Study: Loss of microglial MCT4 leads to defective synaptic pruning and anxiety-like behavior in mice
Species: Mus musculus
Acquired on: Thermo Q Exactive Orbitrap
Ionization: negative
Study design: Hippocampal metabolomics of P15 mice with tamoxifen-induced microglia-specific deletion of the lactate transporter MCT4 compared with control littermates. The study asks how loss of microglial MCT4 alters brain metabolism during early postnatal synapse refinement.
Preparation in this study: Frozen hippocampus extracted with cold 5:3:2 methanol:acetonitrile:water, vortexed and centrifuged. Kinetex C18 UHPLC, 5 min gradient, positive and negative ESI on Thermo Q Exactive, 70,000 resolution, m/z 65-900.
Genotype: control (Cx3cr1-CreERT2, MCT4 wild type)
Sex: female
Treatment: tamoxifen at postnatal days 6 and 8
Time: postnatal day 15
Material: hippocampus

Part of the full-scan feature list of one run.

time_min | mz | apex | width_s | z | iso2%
2.24 | 185.082 | 1.4e4 | 11 | - | -
2.24 | 160.014 | 1.2e4 | 5 | - | -
2.24 | 211.073 | 1.1e4 | 10 | - | -
2.24 | 194.046 | 1.0e4 | 3 | - | -
2.24 | 239.105 | 9.7e3 | 6 | - | -
2.24 | 162.077 | 9.7e3 | 11 | - | -
2.24 | 210.078 | 9.7e3 | 12 | - | -
2.24 | 212.057 | 9.5e3 | 15 | - | -
2.24 | 214.073 | 9.4e3 | 9 | - | -
2.24 | 119.060 | 9.2e3 | 9 | - | -
2.24 | 181.051 | 9.2e3 | 12 | - | -
2.24 | 199.037 | 9.1e3 | 9 | - | -
2.24 | 373.277 | 7.9e3 | 39 | - | -
2.24 | 187.073 | 7.5e3 | 12 | - | -
2.24 | 196.025 | 7.4e3 | 15 | - | -
2.24 | 190.072 | 7.3e3 | 14 | - | -
2.24 | 199.061 | 6.7e3 | 6 | - | -
2.24 | 123.038 | 6.6e3 | 12 | - | -
2.24 | 154.040 | 6.5e3 | 5 | - | -
2.24 | 135.055 | 6.3e3 | 10 | - | -
2.24 | 439.183 | 6.3e3 | 7 | - | -
2.24 | 343.267 | 6.0e3 | 14 | - | -
2.24 | 200.021 | 6.0e3 | 3 | - | -
2.24 | 266.116 | 5.4e3 | 4 | - | -
2.24 | 224.093 | 5.4e3 | 4 | - | -
2.24 | 174.066 | 5.4e3 | 11 | - | -
2.24 | 224.057 | 5.2e3 | 8 | - | -
2.24 | 389.253 | 5.2e3 | 9 | - | -
2.24 | 158.022 | 5.1e3 | 3 | - | -
2.24 | 151.061 | 5.0e3 | 5 | - | -
2.24 | 242.985 | 4.6e3 | 4 | - | -
2.24 | 166.061 | 4.5e3 | 6 | - | -
2.25 | 883.534 | 9.0e4 | 3 | 1 | 17
2.25 | 403.288 | 4.3e4 | 30 | 1 | -
2.25 | 857.518 | 3.0e4 | 4 | 1 | 14
2.25 | 449.294 | 2.5e4 | 43 | 1 | -
2.25 | 389.274 | 2.4e4 | 45 | 1 | -
2.25 | 469.283 | 2.2e4 | 34 | 1 | -
2.25 | 225.089 | 1.4e4 | 11 | - | -
2.25 | 187.061 | 1.3e4 | 6 | - | -
2.25 | 183.041 | 1.2e4 | 5 | - | -
2.25 | 154.027 | 1.1e4 | 4 | - | -
2.25 | 388.297 | 1.0e4 | 43 | - | -
2.25 | 202.073 | 9.2e3 | 11 | - | -
2.25 | 180.033 | 8.7e3 | 6 | - | -
2.25 | 227.104 | 7.7e3 | 14 | - | -
2.25 | 172.050 | 6.6e3 | 19 | - | -
2.25 | 201.089 | 6.2e3 | 14 | - | -
2.25 | 481.301 | 6.0e3 | 24 | - | -
2.25 | 379.243 | 5.6e3 | 11 | - | -
2.25 | 521.390 | 5.6e3 | 54 | - | -
2.25 | 216.088 | 5.3e3 | 19 | - | -
2.25 | 537.382 | 4.9e3 | 4 | - | -
2.25 | 509.261 | 4.7e3 | 15 | - | -
2.25 | 381.260 | 4.5e3 | 4 | - | -
2.25 | 131.060 | 4.0e3 | 3 | - | -
2.25 | 375.313 | 4.0e3 | 6 | - | -
2.25 | 285.083 | 3.2e3 | 5 | - | -
2.25 | 199.097 | 3.1e3 | 5 | - | -
2.26 | 140.024 | 1.6e4 | 4 | - | -
2.26 | 158.010 | 1.3e4 | 4 | - | -
2.26 | 132.006 | 1.2e4 | 5 | - | -
2.26 | 146.022 | 1.1e4 | 5 | - | -
2.26 | 223.073 | 1.0e4 | 5 | - | -
2.26 | 207.042 | 1.0e4 | 5 | - | -
2.26 | 129.032 | 9.8e3 | 5 | - | -
2.26 | 197.046 | 7.1e3 | 6 | - | -
2.26 | 210.041 | 7.0e3 | 3 | - | -
2.26 | 171.041 | 6.7e3 | 7 | - | -
2.26 | 135.038 | 6.3e3 | 7 | - | -
2.26 | 221.058 | 6.3e3 | 4 | - | -
2.26 | 156.019 | 5.8e3 | 12 | - | -
2.26 | 145.998 | 5.7e3 | 3 | - | -
2.26 | 125.017 | 4.9e3 | 7 | - | -
2.26 | 124.998 | 4.5e3 | 4 | - | -
2.27 | 133.051 | 8.9e4 | 15 | 1 | -
2.27 | 109.039 | 8.0e4 | 12 | - | -
2.27 | 118.040 | 7.0e4 | 15 | - | -
2.27 | 124.050 | 6.5e4 | 15 | - | -
2.27 | 147.066 | 4.2e4 | 17 | - | -
2.27 | 172.062 | 3.3e4 | 11 | - | -
2.27 | 186.078 | 3.2e4 | 15 | - | -
2.27 | 148.050 | 3.0e4 | 14 | - | -
2.27 | 105.044 | 2.7e4 | 16 | - | -
2.27 | 68.013 | 2.6e4 | 9 | - | -
2.27 | 97.039 | 2.5e4 | 12 | - | -
2.27 | 138.066 | 2.1e4 | 19 | - | -
2.27 | 96.055 | 2.0e4 | 11 | - | -
2.27 | 134.071 | 1.7e4 | 12 | - | -
2.27 | 80.024 | 1.5e4 | 13 | - | -
2.27 | 200.093 | 1.4e4 | 17 | - | -
2.27 | 160.062 | 1.2e4 | 8 | - | -
2.27 | 135.066 | 1.2e4 | 15 | - | -
2.27 | 162.066 | 1.1e4 | 20 | - | -
2.27 | 67.029 | 1.1e4 | 9 | - | -
2.27 | 177.077 | 1.1e4 | 13 | - | -
2.27 | 137.046 | 1.0e4 | 12 | - | -
2.27 | 237.089 | 8.6e3 | 11 | - | -
2.27 | 165.077 | 8.5e3 | 14 | - | -
2.27 | 178.061 | 8.0e3 | 18 | - | -
2.27 | 375.273 | 7.4e3 | 22 | - | -
2.27 | 527.253 | 7.0e3 | 38 | - | -
2.27 | 204.088 | 6.9e3 | 18 | - | -
2.27 | 252.100 | 6.8e3 | 17 | - | -
2.27 | 93.044 | 5.7e3 | 15 | - | -
2.27 | 121.059 | 5.3e3 | 15 | - | -
2.27 | 240.100 | 4.4e3 | 5 | - | -
2.27 | 187.098 | 4.3e3 | 8 | - | -
2.28 | 91.029 | 7.8e4 | 9 | - | -
2.28 | 104.024 | 5.0e4 | 4 | - | -
2.28 | 95.024 | 3.4e4 | 5 | - | -
2.28 | 110.034 | 2.6e4 | 12 | - | -
2.28 | 161.009 | 1.3e4 | 5 | - | -
2.28 | 183.067 | 1.2e4 | 13 | - | -
2.28 | 108.055 | 1.1e4 | 13 | - | -
2.28 | 79.029 | 1.0e4 | 9 | - | -
2.28 | 189.077 | 9.5e3 | 15 | - | -
2.28 | 85.003 | 9.0e3 | 8 | - | -
2.28 | 225.052 | 8.3e3 | 10 | - | -
2.28 | 174.030 | 8.2e3 | 10 | - | -
2.28 | 128.024 | 8.0e3 | 16 | - | -
2.28 | 140.045 | 7.9e3 | 11 | - | -
2.28 | 119.047 | 7.4e3 | 8 | - | -
2.28 | 109.998 | 7.0e3 | 7 | - | -
2.28 | 185.057 | 6.9e3 | 6 | - | -
2.28 | 77.013 | 6.9e3 | 3 | - | -
2.28 | 120.043 | 6.4e3 | 12 | - | -
2.28 | 227.068 | 6.1e3 | 11 | - | -
2.28 | 105.008 | 5.9e3 | 12 | - | -
2.28 | 100.002 | 5.3e3 | 18 | - | -
2.28 | 191.093 | 5.1e3 | 9 | - | -
2.28 | 208.062 | 5.0e3 | 11 | - | -
2.28 | 216.052 | 4.8e3 | 3 | - | -
2.28 | 129.044 | 3.7e3 | 8 | - | -
2.29 | 116.024 | 7.1e4 | 6 | - | -
2.29 | 89.013 | 2.3e4 | 6 | - | -
2.29 | 144.043 | 1.6e4 | 5 | - | -
2.29 | 131.011 | 1.4e4 | 5 | - | -
2.29 | 162.041 | 1.1e4 | 9 | - | -
2.29 | 148.025 | 9.7e3 | 8 | - | -
2.29 | 107.995 | 9.1e3 | 5 | - | -
2.29 | 105.032 | 7.4e3 | 12 | - | -
2.29 | 158.054 | 7.3e3 | 17 | - | -
2.29 | 115.029 | 4.8e3 | 11 | - | -
2.29 | 149.082 | 4.7e3 | 13 | - | -
2.29 | 139.050 | 4.5e3 | 3 | - | -
2.30 | 377.290 | 2.9e4 | 72 | - | -
2.30 | 188.093 | 1.1e4 | 14 | - | -
2.30 | 134.058 | 6.3e3 | 17 | - | -
2.30 | 786.507 | 5.0e3 | 7 | - | -
2.30 | 219.088 | 4.6e3 | 7 | - | -
2.30 | 295.228 | 4.1e3 | 8 | - | -
2.30 | 130.943 | 3.9e3 | 6 | - | -
2.31 | 228.089 | 4.4e3 | 4 | - | -
2.32 | 299.259 | 9.2e3 | 4 | - | -
2.33 | 377.299 | 3.1e4 | 69 | - | -
2.33 | 121.028 | 2.6e4 | 7 | - | -
2.33 | 471.263 | 1.2e4 | 9 | - | -
2.33 | 375.268 | 8.6e3 | 39 | - | -
2.33 | 115.075 | 5.7e3 | 38 | - | -
2.33 | 307.202 | 4.6e3 | 24 | - | -
2.33 | 777.548 | 4.2e3 | 6 | - | -
2.33 | 455.275 | 4.0e3 | 5 | - | -
2.33 | 236.971 | 3.3e3 | 6 | - | -
2.34 | 199.073 | 8.6e3 | 16 | - | -
2.34 | 191.056 | 5.2e3 | 16 | - | -
2.34 | 143.106 | 3.6e3 | 5 | - | -
2.35 | 470.260 | 5.1e4 | 8 | - | -
2.35 | 225.185 | 4.6e4 | 3 | - | -
2.35 | 461.290 | 2.3e4 | 2 | - | -
2.35 | 446.241 | 2.0e4 | 13 | - | -
2.35 | 390.302 | 1.8e4 | 5 | - | -
2.35 | 614.358 | 9.6e3 | 8 | - | -
2.35 | 598.497 | 6.0e3 | 4 | - | -
2.35 | 149.993 | 5.6e3 | 14 | - | -
2.35 | 125.899 | 5.5e3 | 15 | - | -
2.35 | 597.367 | 5.5e3 | 18 | - | -
2.35 | 622.541 | 5.5e3 | 8 | - | -
2.35 | 97.064 | 5.2e3 | 35 | - | -
2.35 | 393.286 | 5.1e3 | 6 | - | -
2.35 | 85.028 | 4.2e3 | 33 | - | -
2.35 | 447.236 | 3.5e3 | 5 | - | -
2.35 | 111.055 | 3.5e3 | 3 | - | -
2.36 | 769.502 | 1.5e4 | 3 | 1 | -
2.36 | 347.262 | 6.8e3 | 21 | - | -
2.36 | 795.518 | 6.2e3 | 3 | - | -
2.36 | 115.002 | 4.6e3 | 19 | - | -
2.37 | 116.933 | 5.1e3 | 13 | - | -
2.37 | 113.034 | 4.6e3 | 9 | - | -
2.37 | 224.094 | 3.4e3 | 6 | - | -
2.39 | 301.217 | 2.5e4 | 2 | - | -
2.39 | 165.040 | 1.9e4 | 3 | - | -
2.39 | 390.338 | 7.6e3 | 5 | - | -
2.39 | 241.108 | 5.2e3 | 42 | - | -
2.39 | 122.071 | 3.8e3 | 15 | - | -
2.40 | 588.341 | 9.3e3 | 7 | - | -
2.40 | 276.029 | 8.6e3 | 22 | - | -
2.40 | 451.291 | 8.1e3 | 19 | - | -
2.40 | 112.987 | 7.2e3 | 12 | - | -
2.40 | 389.357 | 6.1e3 | 32 | - | -
